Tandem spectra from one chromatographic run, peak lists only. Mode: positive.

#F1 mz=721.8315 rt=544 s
(117.0884,80%)
(123.0460,32%)
(130.0854,31%)
(175.1338,89%)
(177.1183,32%)
(189.1445,34%)
(193.1066,48%)
(213.1878,34%)
(240.1514,44%)
(270.8519,32%)
(275.2675,31%)
(295.6982,40%)
(296.9905,34%)
(304.8539,31%)
(325.3046,39%)
(367.1221,34%)
(369.1865,32%)
(401.7732,31%)
(496.8344,39%)
(659.1135,39%)
(661.4459,43%)
(668.4335,35%)
(718.1311,44%)
(718.4589,45%)
(718.4993,63%)
(718.6271,40%)
(718.8028,53%)
(719.4006,100%)
(719.5201,84%)
(719.6718,48%)

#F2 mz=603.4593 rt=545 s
(117.0919,9%)
(119.0436,6%)
(129.0912,6%)
(137.1058,12%)
(141.0971,6%)
(175.1295,8%)
(186.1301,8%)
(193.1515,6%)
(206.8686,6%)
(228.8242,10%)
(237.0468,6%)
(251.1640,6%)
(259.1699,5%)
(260.2390,6%)
(277.2158,11%)
(282.2903,7%)
(285.8610,9%)
(310.3121,11%)
(311.2986,6%)
(317.1710,33%)
(319.1866,100%)
(320.1925,15%)
(331.2061,7%)
(342.2130,6%)
(351.2370,11%)
(381.3038,6%)
(401.3266,5%)
(408.7434,6%)
(413.3714,6%)
(563.3749,7%)
(583.9756,6%)
(600.4649,13%)
(600.5082,12%)
(601.4370,41%)
(601.5009,19%)
(603.4571,83%)

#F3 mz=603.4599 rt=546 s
(99.0798,7%)
(138.0684,6%)
(171.1768,8%)
(185.1159,7%)
(196.1243,9%)
(248.1582,8%)
(282.2924,10%)
(305.8778,8%)
(310.3093,14%)
(311.3424,6%)
(317.1701,10%)
(319.1857,100%)
(320.1606,6%)
(320.1964,20%)
(322.2863,7%)
(324.2966,8%)
(363.9142,7%)
(380.1759,6%)
(408.2650,7%)
(412.3801,11%)
(446.2383,7%)
(493.1822,6%)
(496.3178,7%)
(505.3360,6%)
(527.3151,7%)
(541.3541,8%)
(551.5226,8%)
(554.8798,7%)
(600.5093,10%)
(600.5565,9%)
(600.9553,8%)
(601.3755,7%)
(601.4491,29%)
(601.5289,11%)
(601.9404,6%)
(603.4614,70%)

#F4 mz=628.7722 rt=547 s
(80.9472,29%)
(99.0773,34%)
(108.0855,94%)
(117.0895,100%)
(166.1275,76%)
(175.1384,34%)
(179.1094,45%)
(185.1166,35%)
(187.1127,33%)
(195.1449,41%)
(215.1519,30%)
(235.1584,29%)
(273.1837,54%)
(302.2058,65%)
(305.8720,33%)
(319.1909,31%)
(347.2271,40%)
(354.3418,41%)
(421.9613,31%)
(429.2945,42%)
(433.2807,34%)
(438.2939,35%)
(438.7925,35%)
(447.2871,32%)
(484.3752,29%)
(503.2976,29%)
(625.0493,30%)
(625.4762,75%)
(625.9479,79%)
(626.4767,42%)
(626.9271,30%)

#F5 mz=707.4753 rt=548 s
(120.1101,12%)
(157.0980,13%)
(161.1269,14%)
(166.1268,13%)
(175.1348,16%)
(195.8047,16%)
(197.1490,17%)
(198.9089,14%)
(279.2103,18%)
(283.1505,17%)
(283.2760,12%)
(287.1784,13%)
(320.7445,12%)
(323.8811,13%)
(339.2573,28%)
(373.9478,16%)
(391.2225,19%)
(392.2583,16%)
(400.2651,12%)
(443.3642,13%)
(533.3517,26%)
(616.1072,12%)
(668.4435,13%)
(704.2231,15%)
(704.4753,20%)
(704.5259,14%)
(704.6655,16%)
(705.1687,22%)
(705.4810,35%)
(705.5770,12%)
(705.8372,13%)
(705.9326,14%)
(707.4808,100%)

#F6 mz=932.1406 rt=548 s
(87.0439,9%)
(101.0985,7%)
(115.0766,7%)
(117.0893,24%)
(141.0691,9%)
(144.0776,8%)
(157.1210,8%)
(291.1528,8%)
(315.1566,7%)
(329.7450,7%)
(354.9729,7%)
(405.3519,8%)
(434.2765,10%)
(501.3307,8%)
(523.3758,8%)
(596.4767,7%)
(644.3821,10%)
(668.4419,11%)
(679.4744,10%)
(816.5409,7%)
(822.5090,10%)
(829.3685,11%)
(853.6021,8%)
(858.6648,7%)
(866.5986,9%)
(871.6158,8%)
(873.8408,9%)
(875.5980,8%)
(903.6543,10%)
(928.6527,19%)
(929.6149,10%)
(929.6707,11%)
(930.0012,7%)
(930.1327,8%)
(930.6381,26%)
(932.1508,100%)

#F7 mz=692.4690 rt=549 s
(81.0308,12%)
(87.0440,13%)
(166.1280,9%)
(173.1522,10%)
(190.9024,9%)
(215.1540,9%)
(227.1755,8%)
(229.1472,8%)
(253.1790,9%)
(259.8545,8%)
(273.1898,14%)
(276.2020,8%)
(282.2824,14%)
(306.1956,7%)
(343.2412,9%)
(344.2143,7%)
(367.1142,9%)
(393.2283,11%)
(405.2620,9%)
(420.2841,9%)
(429.2708,8%)
(431.7780,9%)
(447.2864,8%)
(486.8381,8%)
(508.3559,8%)
(517.1409,9%)
(561.4074,10%)
(580.3538,8%)
(657.4724,11%)
(675.4334,9%)
(689.5096,24%)
(689.5926,11%)
(689.9642,14%)
(690.4800,14%)
(692.4717,100%)

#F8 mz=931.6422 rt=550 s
(108.0836,6%)
(117.0978,8%)
(119.1035,5%)
(139.1054,6%)
(198.0594,6%)
(215.1382,6%)
(215.1756,6%)
(223.0804,5%)
(225.1426,6%)
(248.2136,5%)
(257.2495,5%)
(273.1892,6%)
(302.2066,6%)
(302.7059,5%)
(313.2407,7%)
(340.9590,5%)
(365.1153,6%)
(399.2422,6%)
(405.2586,6%)
(429.2973,6%)
(560.3905,6%)
(595.4767,5%)
(721.1895,10%)
(761.5478,5%)
(763.5021,5%)
(818.2198,7%)
(851.6046,6%)
(895.4963,5%)
(927.5668,7%)
(927.6727,10%)
(928.6467,14%)
(929.1058,11%)
(929.6091,7%)
(929.6840,19%)
(929.7798,8%)
(931.6443,100%)

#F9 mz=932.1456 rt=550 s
(159.1369,4%)
(175.1352,4%)
(204.1091,4%)
(241.2193,4%)
(265.1367,6%)
(314.1822,6%)
(320.2337,4%)
(327.2133,5%)
(334.1819,4%)
(347.1744,5%)
(352.8002,4%)
(368.3217,4%)
(429.2651,5%)
(444.2784,7%)
(484.3004,4%)
(544.4145,4%)
(553.8629,6%)
(565.4802,4%)
(570.3018,4%)
(604.4819,5%)
(649.4805,4%)
(673.4195,4%)
(679.4707,4%)
(689.0502,6%)
(715.5057,4%)
(784.8375,7%)
(795.5640,5%)
(851.5858,4%)
(927.6444,6%)
(927.7179,5%)
(929.1771,9%)
(929.5737,4%)
(929.6687,16%)
(930.1685,7%)
(930.6393,16%)
(932.1454,100%)

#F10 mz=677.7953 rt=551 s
(87.0411,13%)
(89.0586,17%)
(101.0970,23%)
(102.1016,14%)
(109.1036,13%)
(115.0751,17%)
(175.1295,19%)
(186.1213,16%)
(201.1183,13%)
(215.1681,14%)
(234.8253,12%)
(244.1616,17%)
(247.8199,14%)
(272.2173,12%)
(282.2814,18%)
(283.2876,21%)
(286.8702,13%)
(305.8722,11%)
(351.2652,11%)
(389.2503,12%)
(420.2850,11%)
(460.3019,11%)
(670.2281,12%)
(674.4452,11%)
(674.6155,13%)
(675.2040,12%)
(675.3803,37%)
(675.4319,19%)
(675.4708,22%)
(675.5082,33%)
(675.5562,19%)
(675.6177,23%)
(675.8173,14%)
(677.7918,100%)

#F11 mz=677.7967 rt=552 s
(108.0865,10%)
(117.0917,9%)
(143.0840,7%)
(152.0892,6%)
(157.1189,6%)
(161.0142,6%)
(162.9093,6%)
(199.0876,7%)
(220.1841,6%)
(229.8248,6%)
(278.2129,6%)
(326.8964,7%)
(353.2309,7%)
(364.3622,7%)
(368.3362,8%)
(377.2206,7%)
(389.0103,6%)
(421.3499,6%)
(447.2812,8%)
(452.7260,6%)
(489.3598,6%)
(518.8662,6%)
(624.4051,11%)
(663.4329,6%)
(668.0932,6%)
(674.4855,7%)
(674.6396,10%)
(675.0057,7%)
(675.3807,9%)
(675.4116,9%)
(675.4774,20%)
(675.5115,18%)
(675.9716,6%)
(677.7980,100%)

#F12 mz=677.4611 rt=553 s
(108.0870,8%)
(117.1015,9%)
(131.0739,8%)
(173.0867,10%)
(191.1258,9%)
(193.7754,7%)
(195.0140,9%)
(226.1609,8%)
(249.2222,11%)
(260.1862,8%)
(270.3007,9%)
(286.8643,8%)
(291.2160,8%)
(298.2880,10%)
(331.2421,8%)
(341.2014,9%)
(343.2148,8%)
(348.2432,8%)
(389.2309,10%)
(391.2447,18%)
(495.3591,8%)
(507.3880,8%)
(540.3680,9%)
(648.6982,11%)
(667.2452,13%)
(674.4588,18%)
(675.1053,8%)
(675.3766,17%)
(675.4550,13%)
(675.5158,24%)
(675.6065,25%)
(677.4545,100%)

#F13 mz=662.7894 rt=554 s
(95.0826,14%)
(117.0885,20%)
(186.1232,26%)
(192.9958,19%)
(195.7972,15%)
(225.1670,16%)
(244.1695,14%)
(247.8229,15%)
(249.1111,14%)
(273.1853,23%)
(273.2266,22%)
(279.1967,18%)
(338.1619,15%)
(346.2301,14%)
(360.2477,18%)
(367.1200,16%)
(384.2400,15%)
(389.2446,18%)
(403.2431,29%)
(403.7665,16%)
(404.2513,17%)
(405.2570,20%)
(422.3720,14%)
(464.7565,16%)
(518.3256,14%)
(548.3029,14%)
(609.7217,14%)
(619.4433,15%)
(659.3986,14%)
(659.4760,53%)
(659.5143,34%)
(660.4448,34%)
(660.4910,29%)
(662.7814,100%)

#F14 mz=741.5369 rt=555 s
(118.0924,46%)
(131.0859,52%)
(166.1401,46%)
(225.1118,51%)
(225.1401,37%)
(243.1363,37%)
(244.1611,37%)
(274.2721,36%)
(298.1975,39%)
(323.8835,49%)
(368.3383,40%)
(406.9241,36%)
(415.2195,35%)
(419.3011,37%)
(441.2749,55%)
(485.2883,86%)
(486.2834,100%)
(499.4127,39%)
(500.2914,40%)
(511.6823,44%)
(571.3951,35%)
(576.4856,46%)
(589.3799,44%)
(612.8070,36%)
(614.4385,41%)
(624.7553,39%)
(645.4501,47%)
(692.1269,39%)
(700.9736,39%)
(733.9992,44%)
(737.6216,85%)
(738.5261,67%)
(738.6105,49%)
(739.3258,37%)
(739.4686,41%)
(739.5731,89%)

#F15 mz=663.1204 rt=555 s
(99.0431,16%)
(99.0785,17%)
(101.0962,19%)
(108.0859,36%)
(115.0744,18%)
(117.0922,10%)
(137.1104,12%)
(150.0487,13%)
(157.1164,18%)
(175.1315,28%)
(185.1163,15%)
(213.7945,14%)
(214.1691,10%)
(221.1497,10%)
(244.1799,12%)
(327.8907,19%)
(328.2323,12%)
(344.2156,13%)
(360.2473,12%)
(371.2268,13%)
(403.2495,35%)
(431.2648,11%)
(447.2808,20%)
(494.8696,11%)
(495.2686,17%)
(561.3555,12%)
(591.3852,10%)
(645.5814,10%)
(659.4260,14%)
(659.4654,22%)
(659.5204,24%)
(660.4673,28%)
(660.9578,11%)
(661.4830,51%)
(663.1177,100%)

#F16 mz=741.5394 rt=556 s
(81.0658,9%)
(108.0866,15%)
(125.0793,8%)
(179.0752,7%)
(200.1251,9%)
(267.8592,7%)
(287.1460,8%)
(293.1987,8%)
(411.1306,12%)
(419.3270,10%)
(435.2830,8%)
(466.3356,7%)
(485.2416,8%)
(485.2859,24%)
(488.7906,8%)
(518.8690,8%)
(688.1138,8%)
(695.4205,9%)
(719.6269,9%)
(722.6450,8%)
(737.5042,8%)
(738.1451,7%)
(738.5415,19%)
(738.6089,10%)
(739.0919,7%)
(739.2739,9%)
(739.5130,22%)
(739.5703,20%)
(739.6752,8%)
(739.7535,7%)
(739.8461,8%)
(741.5399,100%)

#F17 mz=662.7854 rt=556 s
(81.0690,7%)
(108.0851,21%)
(117.0905,10%)
(137.1044,10%)
(157.1135,7%)
(157.1355,6%)
(175.1315,12%)
(195.1456,11%)
(227.1325,6%)
(230.1519,7%)
(238.1499,6%)
(254.1840,7%)
(278.8907,6%)
(282.1890,6%)
(293.2107,8%)
(301.7029,6%)
(313.2281,6%)
(324.9507,6%)
(331.2333,6%)
(358.2480,8%)
(363.2005,7%)
(409.2570,7%)
(411.3110,7%)
(437.2127,6%)
(438.2699,8%)
(553.3740,7%)
(607.4020,7%)
(649.4997,6%)
(658.7928,8%)
(659.3754,7%)
(659.4244,12%)
(659.4849,17%)
(660.4824,13%)
(662.7834,100%)

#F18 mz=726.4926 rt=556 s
(108.0962,13%)
(109.1103,9%)
(115.0735,17%)
(137.1079,10%)
(143.1068,8%)
(195.8017,8%)
(215.1475,15%)
(224.1613,8%)
(227.1234,9%)
(244.1655,9%)
(279.2111,8%)
(291.2017,13%)
(301.1329,8%)
(342.7293,8%)
(343.7776,12%)
(346.7247,13%)
(410.7579,8%)
(418.7776,9%)
(437.2066,10%)
(465.0713,8%)
(471.3028,9%)
(473.3038,9%)
(529.3455,8%)
(566.1667,9%)
(668.1202,9%)
(723.1307,11%)
(723.4736,8%)
(723.5035,13%)
(723.6899,8%)
(724.1514,8%)
(724.3664,8%)
(724.4153,11%)
(724.4583,12%)
(724.5240,14%)
(724.5636,12%)
(726.4885,100%)

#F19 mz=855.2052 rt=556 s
(101.1033,11%)
(124.0849,17%)
(135.0785,13%)
(173.0796,10%)
(186.1358,19%)
(233.1710,15%)
(300.0558,14%)
(302.0560,17%)
(355.0656,13%)
(359.0296,11%)
(371.1044,20%)
(374.0972,10%)
(447.1431,11%)
(455.3573,10%)
(475.7997,11%)
(507.1002,10%)
(519.0320,9%)
(583.1365,11%)
(597.3996,18%)
(741.1832,11%)
(766.9427,12%)
(802.2419,12%)
(802.8808,12%)
(803.7597,12%)
(804.2145,11%)
(851.5402,16%)
(851.5922,35%)
(851.6853,10%)
(851.9219,100%)
(852.2532,61%)
(852.5610,24%)
(853.2466,9%)
(853.5546,16%)
(853.6219,10%)
(853.6820,14%)
(855.2067,52%)

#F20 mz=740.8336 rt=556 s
(89.0612,18%)
(137.1072,21%)
(166.1258,27%)
(175.1256,17%)
(206.1383,20%)
(282.2837,28%)
(283.2728,25%)
(291.2192,28%)
(367.1122,16%)
(387.2314,17%)
(437.3480,42%)
(439.7920,18%)
(467.2816,15%)
(469.2947,17%)
(485.2926,21%)
(486.2929,15%)
(487.3031,22%)
(579.3788,22%)
(654.9106,17%)
(661.4529,18%)
(663.1135,27%)
(665.2205,20%)
(719.6387,43%)
(737.6341,37%)
(738.5162,17%)
(738.6129,24%)
(738.6603,15%)
(738.8419,18%)
(739.0245,27%)
(739.1685,24%)
(740.8347,100%)

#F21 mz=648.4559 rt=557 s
(87.0427,49%)
(99.0809,38%)
(117.0937,100%)
(135.0984,35%)
(166.1266,65%)
(175.1280,59%)
(195.8072,35%)
(196.1341,38%)
(197.0840,36%)
(206.1417,58%)
(215.1424,81%)
(219.1641,58%)
(247.1532,36%)
(247.8339,62%)
(253.8537,45%)
(290.8380,37%)
(352.3435,52%)
(357.2715,54%)
(381.9017,37%)
(387.2286,54%)
(398.2777,37%)
(448.2923,54%)
(455.8136,37%)
(460.4402,41%)
(481.2834,43%)
(563.3958,37%)
(630.5549,38%)
(645.4626,87%)
(645.4949,87%)
(645.5418,56%)
(646.4456,60%)
(646.4769,81%)

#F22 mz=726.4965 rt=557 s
(99.0784,10%)
(125.0829,9%)
(166.1273,9%)
(172.7949,7%)
(179.0984,9%)
(188.1032,8%)
(227.2035,11%)
(233.1641,9%)
(283.1844,11%)
(283.2610,11%)
(311.1270,9%)
(337.1708,8%)
(343.2786,7%)
(351.2304,10%)
(357.2648,10%)
(359.2265,9%)
(362.2805,7%)
(403.2515,8%)
(453.3098,9%)
(467.3838,8%)
(496.3173,10%)
(505.0045,9%)
(585.3901,8%)
(686.4434,8%)
(711.8088,8%)
(722.5143,8%)
(723.3671,8%)
(723.4394,17%)
(723.5113,12%)
(723.5753,16%)
(724.0320,8%)
(724.4922,15%)
(724.5740,9%)
(724.8011,8%)
(726.4918,100%)

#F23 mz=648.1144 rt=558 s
(77.0611,10%)
(84.0513,12%)
(117.0884,21%)
(157.1238,20%)
(171.1257,16%)
(191.1322,11%)
(233.1710,16%)
(264.1834,10%)
(267.1838,12%)
(273.1886,20%)
(311.9032,11%)
(343.2349,10%)
(353.2537,12%)
(384.2507,17%)
(387.7366,12%)
(389.2462,16%)
(391.7788,10%)
(409.3589,26%)
(431.2990,20%)
(435.2807,11%)
(456.2561,11%)
(479.3098,10%)
(517.3448,13%)
(580.5896,11%)
(587.4178,11%)
(623.4222,10%)
(628.4916,10%)
(644.3965,12%)
(644.6842,11%)
(644.9376,21%)
(645.4195,12%)
(645.4664,35%)
(645.6803,11%)
(646.4681,20%)
(648.1085,100%)

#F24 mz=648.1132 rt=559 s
(83.0369,9%)
(87.0447,10%)
(101.0794,10%)
(141.1528,7%)
(157.1211,9%)
(171.1257,17%)
(172.0717,8%)
(195.7993,7%)
(215.1470,7%)
(223.1207,9%)
(233.1746,17%)
(235.1679,9%)
(236.1670,8%)
(263.2408,8%)
(279.2045,9%)
(283.2323,8%)
(283.2641,7%)
(292.2142,10%)
(409.3557,20%)
(442.2623,7%)
(445.2863,9%)
(589.3528,7%)
(635.2150,9%)
(644.4330,8%)
(644.7279,7%)
(644.9353,19%)
(645.1985,7%)
(645.4851,23%)
(645.6799,18%)
(646.4020,9%)
(646.4912,14%)
(646.6036,8%)
(648.1060,100%)

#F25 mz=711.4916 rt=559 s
(108.0858,27%)
(117.0891,19%)
(175.1331,26%)
(189.1648,12%)
(215.1502,23%)
(230.1489,13%)
(275.2572,12%)
(283.2591,30%)
(303.1477,13%)
(351.2378,17%)
(368.3203,13%)
(369.3224,12%)
(380.2444,13%)
(380.3662,12%)
(394.1828,12%)
(410.2786,13%)
(428.2948,19%)
(453.2985,18%)
(457.8650,18%)
(463.2697,12%)
(468.7994,12%)
(475.3005,12%)
(487.3138,16%)
(551.3583,15%)
(583.9042,12%)
(590.0793,17%)
(655.3820,12%)
(677.4229,12%)
(699.4632,12%)
(708.4132,13%)
(708.8192,14%)
(709.4454,23%)
(709.5661,15%)
(709.6265,16%)
(709.8447,13%)
(711.4814,100%)

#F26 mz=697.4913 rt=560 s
(81.0671,64%)
(108.0863,44%)
(115.0765,61%)
(119.0904,44%)
(164.1123,34%)
(186.1204,43%)
(244.1611,52%)
(280.2660,49%)
(387.2331,38%)
(397.7467,34%)
(416.2039,40%)
(417.2214,58%)
(419.2837,42%)
(439.2877,36%)
(443.2703,48%)
(450.2971,38%)
(483.3725,39%)
(523.3253,34%)
(628.9142,34%)
(655.5676,44%)
(678.6194,43%)
(678.6869,39%)
(679.5212,42%)
(694.5179,38%)
(694.5629,45%)
(694.9927,44%)
(695.4362,70%)
(695.5499,100%)

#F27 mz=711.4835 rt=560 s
(81.0294,15%)
(108.0839,12%)
(137.1150,10%)
(149.0887,14%)
(156.1059,13%)
(186.1140,13%)
(187.1130,10%)
(203.1866,10%)
(235.1603,12%)
(241.1481,10%)
(253.1828,10%)
(306.2179,11%)
(317.8906,11%)
(326.9554,15%)
(337.2400,11%)
(346.7414,12%)
(353.2771,10%)
(371.2540,15%)
(401.2462,11%)
(415.2238,13%)
(429.2757,15%)
(555.3790,16%)
(574.4030,10%)
(615.7587,11%)
(621.4016,11%)
(641.9418,10%)
(682.1099,11%)
(700.5007,10%)
(703.1074,10%)
(704.4575,10%)
(709.4785,28%)
(709.5522,19%)
(711.4763,100%)

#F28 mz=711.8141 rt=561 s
(89.0627,6%)
(115.0766,6%)
(123.0222,6%)
(169.0862,6%)
(174.0780,9%)
(175.1370,10%)
(190.9032,9%)
(215.1462,9%)
(215.1665,7%)
(215.8213,9%)
(217.1031,8%)
(233.1763,8%)
(243.1421,9%)
(253.1088,6%)
(272.2043,8%)
(273.1890,12%)
(289.1752,6%)
(348.2804,7%)
(350.2311,9%)
(374.2114,6%)
(427.2480,7%)
(455.2846,7%)
(477.0668,9%)
(533.8463,6%)
(563.3923,7%)
(621.4219,11%)
(626.4288,8%)
(672.2065,8%)
(691.5314,9%)
(695.6269,9%)
(708.4568,11%)
(708.4926,9%)
(709.4610,7%)
(709.5583,16%)
(709.8331,11%)
(711.8154,100%)

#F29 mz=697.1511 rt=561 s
(117.0888,35%)
(158.1253,30%)
(190.9030,35%)
(220.1010,33%)
(233.1772,63%)
(235.1549,33%)
(264.1879,35%)
(293.1959,31%)
(368.2397,36%)
(394.1369,39%)
(411.3679,44%)
(437.7844,33%)
(471.3287,36%)
(567.9046,33%)
(598.3878,43%)
(608.4000,30%)
(658.4862,48%)
(693.4721,55%)
(693.5488,62%)
(694.4706,36%)
(694.5290,42%)
(694.5886,36%)
(695.0010,36%)
(695.1454,50%)
(695.2446,40%)
(695.4644,70%)
(695.5224,87%)
(697.1464,100%)

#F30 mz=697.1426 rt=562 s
(89.0615,7%)
(121.0993,7%)
(127.0770,7%)
(141.1285,7%)
(166.1239,7%)
(175.1326,14%)
(186.1276,13%)
(190.9022,13%)
(215.1489,11%)
(244.1575,10%)
(290.2048,10%)
(318.2287,7%)
(326.3230,7%)
(340.7310,10%)
(355.2407,7%)
(358.7992,7%)
(373.2579,10%)
(374.2554,8%)
(411.2473,9%)
(434.9762,8%)
(464.2984,7%)
(472.3383,7%)
(496.3420,9%)
(535.3503,8%)
(602.9245,7%)
(612.7414,7%)
(663.1258,7%)
(678.6528,9%)
(693.4669,14%)
(694.4802,9%)
(694.5732,12%)
(695.2407,9%)
(695.4431,13%)
(695.4956,17%)
(697.1342,100%)

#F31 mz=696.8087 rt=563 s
(91.0766,9%)
(99.0815,13%)
(115.0739,12%)
(117.0916,18%)
(137.0626,8%)
(190.9057,10%)
(215.1476,15%)
(234.8327,8%)
(273.1826,12%)
(282.2831,9%)
(301.1967,8%)
(325.3058,8%)
(338.1962,8%)
(339.8786,13%)
(344.2277,14%)
(347.2072,9%)
(371.2419,11%)
(419.2609,9%)
(434.2821,10%)
(491.3228,12%)
(580.8870,8%)
(590.6152,8%)
(635.1201,11%)
(636.1992,8%)
(656.7104,16%)
(657.4373,9%)
(661.8028,11%)
(664.4604,9%)
(680.4679,10%)
(693.3718,10%)
(693.4651,25%)
(694.4793,9%)
(696.8066,100%)

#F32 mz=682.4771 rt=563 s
(108.0831,44%)
(108.0974,36%)
(113.0688,31%)
(117.0878,54%)
(157.1230,34%)
(158.1232,30%)
(169.0372,30%)
(175.1283,57%)
(214.1388,33%)
(233.1734,50%)
(247.8370,34%)
(283.2614,47%)
(285.0182,37%)
(302.1948,30%)
(337.1646,36%)
(391.2719,37%)
(399.3096,32%)
(401.2256,100%)
(469.9681,32%)
(505.3167,30%)
(529.3690,31%)
(662.4607,34%)
(663.4662,32%)
(669.8442,45%)
(671.4334,30%)
(678.9566,42%)
(679.4617,55%)
(679.5679,29%)
(679.5991,36%)
(679.6453,38%)
(680.4465,52%)
(680.4948,79%)
(680.7072,56%)

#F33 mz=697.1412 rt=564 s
(81.0687,5%)
(108.0865,5%)
(117.0902,9%)
(137.1083,10%)
(186.1243,8%)
(190.9003,8%)
(191.8979,6%)
(193.0799,7%)
(195.1499,6%)
(232.1236,6%)
(264.1836,9%)
(283.2636,6%)
(311.1805,6%)
(323.0903,7%)
(365.1617,6%)
(431.2967,6%)
(463.2854,6%)
(464.2819,8%)
(470.8153,7%)
(489.3372,10%)
(569.3817,6%)
(609.3876,5%)
(621.4214,7%)
(665.4540,6%)
(678.6097,6%)
(690.4703,9%)
(693.4603,14%)
(695.0477,6%)
(695.4868,24%)
(695.5422,24%)
(697.1434,100%)

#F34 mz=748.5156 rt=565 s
(89.0574,8%)
(150.1374,6%)
(175.1106,6%)
(206.1437,8%)
(207.1244,6%)
(215.1485,7%)
(233.1726,9%)
(273.1808,7%)
(283.2657,14%)
(293.8501,7%)
(327.2934,6%)
(332.2334,6%)
(369.8893,7%)
(410.2641,6%)
(413.2549,6%)
(417.7757,6%)
(581.1992,6%)
(584.6240,7%)
(632.4263,10%)
(640.4299,6%)
(697.8475,6%)
(732.9604,6%)
(744.5195,10%)
(744.9599,6%)
(745.4841,30%)
(745.5337,21%)
(745.5780,13%)
(745.8328,29%)
(746.0275,7%)
(746.1730,20%)
(746.5515,27%)
(746.6647,7%)
(746.8354,7%)
(747.0112,7%)
(748.5118,100%)

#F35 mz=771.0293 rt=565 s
(108.0840,17%)
(117.0908,25%)
(175.1309,30%)
(177.1001,14%)
(194.1234,15%)
(250.2508,17%)
(262.2513,64%)
(283.2662,28%)
(301.8605,19%)
(360.2311,13%)
(364.9220,14%)
(391.2783,15%)
(415.2859,17%)
(456.2957,17%)
(465.2642,17%)
(563.3723,13%)
(572.5422,23%)
(590.5446,21%)
(591.5504,23%)
(603.4692,18%)
(684.9464,14%)
(704.7878,22%)
(711.4951,14%)
(712.1735,15%)
(712.8091,25%)
(728.7527,14%)
(752.6320,29%)
(753.6035,35%)
(767.5413,47%)
(767.8104,15%)
(768.0613,18%)
(768.2647,15%)
(768.5543,23%)
(769.0164,15%)
(769.1863,16%)
(771.0193,100%)

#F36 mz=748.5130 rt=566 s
(79.0644,10%)
(190.9015,10%)
(193.0910,10%)
(233.1798,13%)
(236.1635,17%)
(264.1806,11%)
(270.8465,10%)
(283.2694,10%)
(287.1855,11%)
(311.1961,10%)
(323.2055,12%)
(328.3116,10%)
(421.3011,11%)
(433.2420,10%)
(441.2533,10%)
(488.3036,13%)
(495.2888,12%)
(505.3359,12%)
(545.3611,10%)
(548.3868,11%)
(578.2623,11%)
(597.3806,10%)
(621.0171,10%)
(621.4288,11%)
(685.2584,10%)
(703.7703,11%)
(744.9872,14%)
(745.5039,40%)
(745.5834,10%)
(745.8381,31%)
(745.8609,33%)
(746.0255,22%)
(746.1891,33%)
(746.5139,33%)
(746.8391,21%)
(748.5087,100%)

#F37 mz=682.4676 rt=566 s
(115.0742,10%)
(117.0919,12%)
(171.1342,9%)
(172.1055,7%)
(271.2650,11%)
(279.2002,12%)
(291.2103,10%)
(361.2321,14%)
(375.2447,8%)
(401.2298,15%)
(411.3561,9%)
(417.1419,7%)
(437.2776,11%)
(487.3224,7%)
(505.3272,11%)
(518.3052,8%)
(545.3655,8%)
(625.3706,11%)
(626.3903,12%)
(649.0483,9%)
(679.4536,11%)
(680.4598,8%)
(680.5031,10%)
(680.5550,10%)
(682.4631,100%)

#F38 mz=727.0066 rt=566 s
(115.0746,6%)
(153.0887,5%)
(157.1058,6%)
(175.1278,7%)
(283.2671,18%)
(291.8765,6%)
(355.1329,5%)
(371.2514,7%)
(389.2854,5%)
(445.2596,5%)
(469.2992,7%)
(474.2918,6%)
(475.2964,6%)
(487.2900,6%)
(507.3117,5%)
(608.4032,8%)
(685.4368,7%)
(705.7003,5%)
(716.6591,6%)
(723.3657,6%)
(723.4518,8%)
(723.4907,9%)
(723.6002,5%)
(724.5131,8%)
(725.2405,9%)
(726.9966,100%)

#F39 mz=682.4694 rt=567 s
(81.0317,8%)
(87.0481,13%)
(115.0754,12%)
(117.0926,13%)
(137.1125,9%)
(159.1354,9%)
(175.1328,14%)
(233.1733,14%)
(283.2531,6%)
(306.1568,6%)
(325.2213,6%)
(379.2480,7%)
(401.2264,20%)
(402.2296,10%)
(403.2426,8%)
(427.2961,10%)
(428.3031,6%)
(454.2911,6%)
(460.3026,8%)
(513.2538,9%)
(625.3840,18%)
(679.4463,12%)
(679.4573,15%)
(679.5281,7%)
(679.5500,7%)
(679.9927,8%)
(680.4557,13%)
(680.5146,12%)
(680.8162,9%)
(680.9589,8%)
(682.4663,100%)

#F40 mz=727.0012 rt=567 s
(99.1167,6%)
(101.0755,7%)
(117.0904,16%)
(149.0973,10%)
(176.1502,6%)
(224.1744,8%)
(283.2638,10%)
(308.1949,8%)
(366.2253,6%)
(369.3614,8%)
(373.2603,6%)
(437.9577,6%)
(439.2761,6%)
(445.3148,8%)
(470.2961,14%)
(473.2824,6%)
(474.3099,8%)
(516.2518,9%)
(540.8687,6%)
(560.4963,7%)
(568.3644,10%)
(629.4006,7%)
(717.5329,6%)
(719.4426,6%)
(723.5195,6%)
(723.5772,18%)
(724.0387,7%)
(724.5138,18%)
(725.0184,7%)
(725.1573,8%)
(725.4306,11%)
(725.4913,18%)
(727.0090,100%)
